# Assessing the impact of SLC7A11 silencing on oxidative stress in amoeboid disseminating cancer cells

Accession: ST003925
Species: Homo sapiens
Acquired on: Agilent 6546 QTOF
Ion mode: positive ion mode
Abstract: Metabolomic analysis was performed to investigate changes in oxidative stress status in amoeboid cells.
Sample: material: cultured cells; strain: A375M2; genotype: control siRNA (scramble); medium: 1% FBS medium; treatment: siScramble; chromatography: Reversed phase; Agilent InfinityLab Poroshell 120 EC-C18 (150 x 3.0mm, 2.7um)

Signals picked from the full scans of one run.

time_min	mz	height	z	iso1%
6.27	203.222	3.0e3	-	-
6.29	868.683	3.8e3	-	-
6.29	808.755	3.1e3	-	-
6.29	298.881	3.0e3	-	-
6.29	923.020	3.0e3	-	-
6.29	840.692	3.0e3	-	-
6.29	534.762	2.5e3	-	-
6.29	311.314	2.5e3	-	-
6.31	764.786	5.4e3	-	-
6.31	676.750	4.1e3	-	-
6.31	604.809	2.6e3	-	-
6.32	572.861	4.4e3	-	-
6.32	960.963	3.8e3	-	-
6.32	588.842	3.2e3	-	-
6.32	540.778	2.5e3	-	-
6.34	648.755	4.9e3	-	-
6.34	518.787	2.6e3	-	-
6.36	225.902	5.5e3	-	-
6.36	664.730	3.2e3	-	-
6.36	436.822	3.0e3	-	-
6.36	890.652	2.8e3	-	-
6.36	572.846	2.7e3	-	-
6.36	338.883	2.7e3	-	-
6.37	612.783	3.5e3	-	-
6.37	268.916	3.3e3	-	-
6.37	978.698	2.9e3	-	-
6.37	962.733	2.7e3	-	-
6.37	960.972	2.7e3	-	-
6.39	198.962	6.1e3	-	-
6.39	394.839	4.2e3	-	-
6.39	616.809	2.9e3	-	-
6.41	510.826	5.2e3	-	-
6.41	375.904	4.7e3	-	-
6.42	840.688	3.3e3	-	-
6.42	670.742	3.3e3	-	-
6.42	940.750	3.1e3	-	-
6.42	159.964	2.5e3	-	-
6.42	443.791	2.5e3	-	-
6.44	376.903	6.7e3	-	-
6.44	824.715	5.3e3	-	-
6.44	786.768	4.5e3	-	-
6.44	967.071	3.4e3	-	-
6.44	454.869	2.5e3	-	-
6.46	943.987	5.8e3	-	-
6.46	430.830	3.2e3	-	-
6.46	416.844	2.7e3	-	-
6.46	410.828	2.6e3	-	-
6.46	284.891	2.5e3	-	-
6.47	692.720	2.9e3	-	-
6.47	572.868	2.8e3	-	-
6.47	574.835	2.8e3	-	-
6.49	846.692	3.8e3	-	-
6.49	254.843	2.7e3	-	-
6.49	766.763	2.7e3	-	-
6.51	314.878	5.5e3	-	-
6.51	126.127	5.0e3	-	-
6.51	572.854	3.8e3	-	-
6.51	436.828	2.6e3	-	-
6.51	586.777	2.5e3	-	-
6.52	413.851	3.7e3	-	-
6.52	923.012	3.5e3	-	-
6.54	156.919	3.4e3	-	-
6.54	356.884	2.7e3	-	-
6.54	236.886	2.7e3	-	-
6.54	984.712	2.5e3	-	-
6.56	332.830	3.6e3	-	-
6.56	743.897	2.6e3	-	-
6.56	884.643	2.6e3	-	-
6.56	432.815	2.6e3	-	-
6.57	786.754	2.7e3	-	-
6.59	529.982	5.4e3	-	-
6.59	197.910	3.9e3	-	-
6.59	550.878	3.8e3	-	-
6.59	594.842	3.7e3	-	-
6.59	330.058	2.8e3	-	-
6.59	634.767	2.6e3	-	-
6.61	391.886	3.6e3	-	-
6.61	743.890	3.6e3	-	-
6.61	472.800	3.4e3	-	-
6.61	409.854	3.1e3	-	-
6.62	352.934	6.0e3	-	-
6.62	764.788	5.3e3	-	-
6.62	943.996	4.4e3	-	-
6.62	356.892	4.1e3	-	-
6.62	676.756	3.5e3	-	-
6.62	742.807	2.9e3	-	-
6.64	264.898	6.7e3	-	-
6.64	216.897	5.9e3	-	-
6.64	244.945	5.8e3	-	-
6.64	721.911	4.4e3	-	-
6.66	808.738	3.3e3	-	-
6.66	273.954	2.8e3	-	-
6.66	112.112	2.5e3	-	-
6.67	434.860	3.1e3	-	-
6.67	296.864	3.0e3	-	-
6.67	306.889	2.8e3	-	-
6.69	478.808	4.3e3	-	-
6.69	252.872	3.9e3	-	-
6.69	414.855	3.9e3	-	-
6.71	572.858	4.1e3	-	-
